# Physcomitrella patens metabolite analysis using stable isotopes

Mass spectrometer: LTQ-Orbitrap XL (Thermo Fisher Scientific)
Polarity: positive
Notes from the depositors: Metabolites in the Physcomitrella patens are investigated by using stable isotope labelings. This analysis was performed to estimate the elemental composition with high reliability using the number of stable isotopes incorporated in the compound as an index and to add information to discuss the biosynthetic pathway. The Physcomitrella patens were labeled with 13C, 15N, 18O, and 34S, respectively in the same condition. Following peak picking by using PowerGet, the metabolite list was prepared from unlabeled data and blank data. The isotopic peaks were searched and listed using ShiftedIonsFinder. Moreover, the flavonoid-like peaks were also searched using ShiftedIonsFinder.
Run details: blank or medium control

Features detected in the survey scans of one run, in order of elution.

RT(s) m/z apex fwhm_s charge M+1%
2735 386.327 3.4e3 46 - -
2738 314.269 6.5e3 36 - -
2738 494.333 4.6e3 112 - -
2738 328.285 3.7e3 23 - -
2738 188.626 3.6e3 230 - -
2738 530.333 3.3e3 43 - -
2738 460.254 3.3e3 13 - -
2740 586.432 4.5e3 43 - -
2740 514.322 3.3e3 10 - -
2743 271.227 5.6e3 28 - -
2743 271.188 5.5e3 69 - -
2743 138.066 4.8e3 20 - -
2743 559.131 4.3e3 36 - -
2743 616.406 4.1e3 18 - -
2743 882.278 3.7e3 28 - -
2743 400.306 3.7e3 41 - -
2743 638.375 3.3e3 43 - -
2745 622.427 1.1e4 10 - -
2745 484.385 7.4e3 10 - -
2745 360.202 3.2e3 36 - -
2753 301.216 1.8e4 15 - -
2753 430.353 3.6e3 56 - -
2753 690.443 3.5e3 61 - -
2753 558.400 3.3e3 13 - -
2753 710.432 3.2e3 13 - -
2753 510.328 3.1e3 15 - -
2756 354.932 1.3e4 431 - -
2756 384.347 1.3e4 79 - -
2756 474.270 4.7e3 118 - -
2756 186.933 3.7e3 33 - -
2756 1101.341 3.2e3 15 - -
2758 154.119 3.3e3 26 - -
2758 299.062 3.1e3 26 - -
2761 429.405 1.2e4 74 - -
2761 440.358 8.3e3 10 - -
2761 458.348 8.1e3 20 - -
2761 670.401 4.7e3 18 - -
2761 562.323 4.5e3 105 - -
2761 544.349 4.4e3 48 - -
2761 634.416 4.3e3 46 - -
2761 546.328 4.2e3 61 - -
2761 410.239 3.7e3 31 - -
2763 590.354 6.9e3 387 - -
2763 422.330 3.8e3 18 - -
2766 532.385 7.0e3 245 - -
2766 198.076 6.7e3 15 - -
2766 578.318 6.0e3 59 - -
2766 592.333 5.3e3 272 - -
2766 614.375 5.2e3 51 - -
2766 313.906 4.8e3 74 - -
2766 650.411 4.7e3 107 - -
2766 566.354 4.7e3 112 - -
2766 569.191 4.5e3 107 - -
2766 504.281 4.2e3 41 - -
2766 528.390 4.2e3 56 - -
2766 456.369 4.1e3 36 - -
2766 560.416 3.9e3 51 - -
2766 464.249 3.9e3 41 - -
2766 558.364 3.6e3 18 - -
2766 582.349 3.5e3 28 - -
2766 458.312 3.5e3 15 - -
2766 362.254 3.4e3 48 - -
2766 534.292 3.3e3 18 - -
2766 726.427 3.2e3 23 - -
2768 622.380 4.5e3 97 - -
2768 174.957 3.9e3 56 - -
2768 480.354 3.6e3 46 - -
2771 224.989 8.3e3 406 - -
2771 676.427 5.4e3 51 - -
2771 267.978 5.1e3 208 - -
2771 538.359 4.6e3 59 - -
2771 576.411 4.5e3 66 - -
2771 744.563 4.1e3 33 - -
2773 119.107 3.8e3 28 - -
2776 518.369 4.8e3 110 - -
2776 432.332 4.3e3 31 - -
2776 374.218 4.0e3 13 - -
2776 646.453 3.6e3 54 - -
2778 472.327 4.5e3 59 - -
2778 488.286 4.4e3 140 - -
2778 734.238 4.1e3 30 - -
2778 526.322 3.5e3 26 - -
2778 508.276 3.5e3 61 - -
2781 303.232 7.8e3 18 - -
2781 123.080 4.9e3 620 - -
2781 574.359 4.0e3 77 - -
2784 380.337 6.4e3 10 - -
2784 355.284 5.0e3 28 - -
2784 478.338 4.9e3 282 - -
2784 444.369 3.9e3 41 - -
2784 479.305 3.5e3 48 - -
2784 299.062 3.4e3 26 - -
2784 646.489 3.3e3 15 - -
2786 400.342 1.2e4 26 - -
2786 456.369 5.9e3 54 - -
2786 645.477 4.2e3 79 - -
2786 313.906 4.1e3 38 - -
2786 282.251 3.6e3 33 - -
2789 444.332 5.8e3 128 - -
2791 235.169 1.7e4 15 - -
2791 788.589 4.6e3 61 - -
2791 654.406 3.5e3 64 - -
2794 299.258 7.4e3 18 - -
2794 390.212 4.0e3 31 - -
2794 670.401 3.3e3 31 - -
2796 249.185 1.2e4 15 - -
2796 402.322 5.2e3 135 - -
2796 400.306 5.0e3 41 - -
2796 610.344 4.4e3 107 - -
2799 616.406 4.7e3 33 - -
2799 590.390 4.3e3 194 - -
2799 417.285 4.2e3 33 - -
2799 584.215 3.4e3 48 - -
2799 530.369 3.4e3 28 - -
2801 578.317 5.3e3 31 - -
2801 560.452 5.3e3 181 - -
2801 464.249 4.5e3 18 - -
2801 516.426 4.4e3 51 - -
2801 356.070 3.2e3 10 - -
2804 273.221 1.3e4 15 - -
2804 546.437 7.1e3 115 - -
2804 384.311 5.9e3 23 - -
2804 678.406 5.5e3 38 - -
2804 356.280 5.1e3 23 - -
2804 744.562 4.1e3 18 - -
2804 516.354 4.0e3 54 - -
2804 775.576 3.4e3 28 - -
2804 710.433 3.1e3 20 - -
2807 578.391 7.9e3 46 - -
2807 646.380 4.0e3 33 - -
2807 676.463 3.5e3 28 - -
2809 468.332 1.4e4 46 - -
2809 718.226 4.1e3 28 - -
2812 399.251 1.4e4 13 - -
2812 224.992 5.2e3 238 - -
2812 653.536 4.8e3 46 - -
2812 390.340 4.0e3 43 - -
2817 401.290 6.1e3 13 - -
2817 646.417 4.0e3 87 - -
2819 178.991 8.4e3 261 - -
2819 520.348 7.7e3 752 - -
2819 293.175 7.4e3 10 - -
2819 446.348 4.6e3 196 - -
2819 734.238 4.2e3 46 - -
2819 244.191 4.1e3 26 - -
2819 866.264 3.9e3 38 - -
2822 424.291 5.6e3 266 - -
2822 279.232 4.6e3 28 - -
2822 448.382 3.7e3 20 - -
2822 570.458 3.7e3 51 - -
2822 622.344 3.5e3 13 - -
2824 325.256 6.3e3 578 - -
2824 792.245 4.4e3 15 - -
2824 320.207 3.3e3 13 - -
2827 272.258 1.5e4 13 - -
2827 618.385 5.9e3 378 - -
2827 434.239 5.8e3 229 - -
2830 481.374 1.3e4 26 - -
2830 526.432 1.1e4 31 - -
2830 522.135 8.2e3 150 - -
2830 660.219 6.9e3 156 - -
2830 704.224 6.3e3 49 - -
2830 674.448 6.3e3 118 - -
2830 594.385 5.7e3 368 - -
2830 448.327 4.7e3 79 - -
2830 444.369 4.7e3 28 - -
2830 299.258 4.4e3 26 - -
2830 690.443 4.0e3 51 - -
2830 479.305 3.8e3 18 - -
2830 163.133 3.8e3 28 - -
2830 494.333 3.7e3 28 - -
2830 718.226 3.5e3 15 - -
2832 655.551 6.3e3 82 - -
2835 551.490 5.9e3 11 - -
2835 548.380 5.7e3 550 - -
2835 632.401 5.3e3 118 - -
2835 572.416 5.3e3 38 - -
2835 458.384 4.9e3 133 - -
2835 648.396 4.4e3 118 - -
2835 408.223 4.2e3 16 - -
2835 622.416 3.9e3 28 - -
2835 620.437 3.6e3 33 - -
2837 548.343 7.9e3 213 - -
2843 418.317 1.1e4 21 - -
2843 337.165 7.2e3 13 - -
2843 378.212 6.4e3 55 - -
2843 390.285 5.8e3 71 - -
2843 186.933 5.5e3 74 - -
2843 678.479 5.4e3 102 - -
2843 514.322 5.3e3 77 - -
2843 570.188 5.1e3 186 - -
2843 580.333 4.9e3 76 - -
2843 502.302 4.8e3 51 - -
2843 544.348 4.5e3 81 - -
2843 534.291 4.3e3 21 - -
2843 318.191 4.1e3 26 - -
2843 538.359 4.1e3 38 - -
2843 390.212 3.9e3 51 - -
2845 382.222 1.7e4 10 - -
2845 445.175 1.3e4 389 - -
